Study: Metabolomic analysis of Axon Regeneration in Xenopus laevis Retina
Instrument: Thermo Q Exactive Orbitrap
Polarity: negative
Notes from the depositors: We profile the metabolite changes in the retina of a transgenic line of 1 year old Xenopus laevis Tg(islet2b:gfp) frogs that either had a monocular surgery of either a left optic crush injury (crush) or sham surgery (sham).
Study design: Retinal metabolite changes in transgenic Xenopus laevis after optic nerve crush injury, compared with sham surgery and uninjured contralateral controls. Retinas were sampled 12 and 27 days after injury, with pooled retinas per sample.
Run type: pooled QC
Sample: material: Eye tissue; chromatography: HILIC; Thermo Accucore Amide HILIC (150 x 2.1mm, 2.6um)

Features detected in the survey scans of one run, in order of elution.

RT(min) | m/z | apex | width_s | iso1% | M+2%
6.37 | 171.8703 | 1.1e3 | 13 | - | -
6.37 | 298.8875 | 1.0e3 | 13 | - | -
6.37 | 340.9193 | 1.0e3 | 8 | - | -
6.37 | 145.9408 | 9.2e2 | 13 | - | -
6.37 | 398.9513 | 9.0e2 | 9 | - | -
6.37 | 244.0957 | 8.8e2 | 30 | - | -
6.37 | 466.9389 | 8.3e2 | 27 | - | -
6.37 | 325.9067 | 8.2e2 | 14 | - | -
6.37 | 194.9148 | 7.9e2 | 25 | - | -
6.37 | 148.0064 | 7.1e2 | 14 | - | -
6.37 | 280.9085 | 6.3e2 | 13 | - | -
6.37 | 181.8992 | 6.0e2 | 8 | - | -
6.37 | 87.7137 | 5.2e2 | 16 | - | -
6.37 | 207.8362 | 4.9e2 | 9 | - | -
6.37 | 188.9146 | 4.9e2 | 11 | - | -
6.37 | 116.9714 | 4.8e2 | 8 | - | -
6.37 | 188.9712 | 3.8e2 | 14 | - | -
6.39 | 789.4656 | 8.1e2 | 20 | - | -
6.42 | 105.0181 | 6.0e3 | 17 | - | -
6.42 | 442.8943 | 8.0e2 | 35 | - | -
6.42 | 789.4319 | 6.8e2 | 23 | - | -
6.42 | 324.8906 | 4.7e2 | 8 | - | -
6.44 | 102.9556 | 1.9e4 | 8 | - | -
6.44 | 104.9527 | 6.8e3 | 17 | - | -
6.44 | 89.0231 | 6.8e3 | 9 | - | -
6.44 | 82.9529 | 4.7e3 | 8 | - | -
6.44 | 92.9268 | 4.0e3 | 8 | - | -
6.44 | 84.9499 | 1.7e3 | 6 | - | -
6.44 | 94.0130 | 3.3e2 | 9 | - | -
6.47 | 160.8413 | 1.9e4 | 5 | - | -
6.47 | 100.0028 | 3.6e2 | 16 | - | -
6.54 | 105.0182 | 6.3e3 | 6 | - | -
6.54 | 104.9527 | 5.4e3 | 6 | - | -
6.54 | 134.8637 | 3.3e3 | 6 | - | -
6.57 | 190.9279 | 1.4e4 | 13 | - | -
6.57 | 238.9316 | 6.9e3 | 20 | - | -
6.57 | 134.8640 | 6.7e3 | 13 | - | -
6.57 | 316.9481 | 6.5e3 | 19 | - | -
6.57 | 196.9465 | 3.9e3 | 19 | - | -
6.57 | 264.9346 | 3.4e3 | 20 | - | -
6.57 | 221.0527 | 3.3e3 | 19 | - | -
6.57 | 387.1149 | 1.1e3 | 24 | - | -
6.60 | 248.9605 | 1.7e4 | 19 | - | -
6.60 | 215.0325 | 6.4e3 | 13 | - | -
6.60 | 127.0002 | 3.6e3 | 8 | - | -
6.60 | 332.9222 | 2.7e3 | 13 | - | -
6.60 | 240.9286 | 2.4e3 | 17 | - | -
6.60 | 208.9343 | 2.3e3 | 6 | - | -
6.60 | 225.0614 | 2.0e3 | 8 | - | -
6.60 | 218.9632 | 1.9e3 | 16 | - | -
6.60 | 224.9991 | 9.7e2 | 16 | - | -
6.60 | 272.9319 | 9.5e2 | 36 | - | -
6.60 | 121.9430 | 5.3e2 | 13 | - | -
6.60 | 260.9165 | 5.1e2 | 13 | - | -
6.63 | 293.0495 | 5.9e2 | 19 | - | -
6.63 | 207.8364 | 3.1e2 | 13 | - | -
6.68 | 340.9193 | 6.9e2 | 44 | - | -
6.68 | 164.9265 | 6.1e2 | 24 | - | -
6.68 | 182.9767 | 6.0e2 | 17 | - | -
6.68 | 108.9008 | 5.0e2 | 14 | - | -
6.70 | 102.9556 | 1.9e4 | 6 | - | -
6.70 | 200.1188 | 7.3e2 | 25 | - | -
6.70 | 87.7202 | 6.8e2 | 36 | - | -
6.70 | 117.0182 | 3.0e2 | 11 | - | -
6.73 | 82.9706 | 1.6e4 | 6 | - | -
6.73 | 105.0182 | 8.6e3 | 6 | - | -
6.73 | 104.9527 | 6.7e3 | 11 | - | -
6.73 | 82.9529 | 6.6e3 | 11 | - | -
6.73 | 92.9268 | 4.7e3 | 6 | - | -
6.73 | 94.9239 | 3.3e3 | 9 | - | -
6.73 | 96.9209 | 7.9e2 | 9 | - | -
6.75 | 102.9556 | 2.1e4 | 5 | - | -
6.75 | 128.9585 | 1.1e4 | 19 | - | -
6.75 | 158.9902 | 3.7e3 | 6 | - | -
6.75 | 789.4403 | 6.8e2 | 22 | - | -
6.75 | 288.8588 | 6.6e2 | 22 | - | -
6.75 | 214.0483 | 5.9e2 | 22 | - | -
6.75 | 320.9352 | 5.1e2 | 13 | - | -
6.75 | 206.9441 | 4.1e2 | 28 | - | -
6.75 | 188.9711 | 3.8e2 | 9 | - | -
6.78 | 190.9279 | 1.6e4 | 8 | - | -
6.78 | 132.8668 | 1.4e4 | 16 | - | -
6.78 | 170.8701 | 1.3e4 | 13 | - | -
6.78 | 180.8990 | 6.4e3 | 20 | - | -
6.78 | 146.9377 | 3.5e3 | 6 | - | -
6.78 | 146.9821 | 1.0e3 | 25 | - | -
6.78 | 218.8739 | 7.1e2 | 50 | - | -
6.78 | 249.9419 | 6.7e2 | 16 | - | -
6.78 | 315.8778 | 6.7e2 | 28 | - | -
6.78 | 374.8335 | 6.5e2 | 30 | - | -
6.78 | 398.9514 | 6.5e2 | 16 | - | -
6.78 | 249.8874 | 6.1e2 | 16 | - | -
6.78 | 390.8809 | 4.9e2 | 20 | - | -
6.78 | 167.9310 | 4.5e2 | 16 | - | -
6.83 | 308.8431 | 4.1e2 | 9 | - | -
6.94 | 82.9706 | 1.8e4 | 6 | - | -
6.94 | 92.0058 | 1.2e4 | 6 | - | -
6.94 | 105.0181 | 8.4e3 | 5 | - | -
6.94 | 134.8639 | 8.2e3 | 5 | - | -
6.94 | 89.0232 | 8.1e3 | 8 | - | -
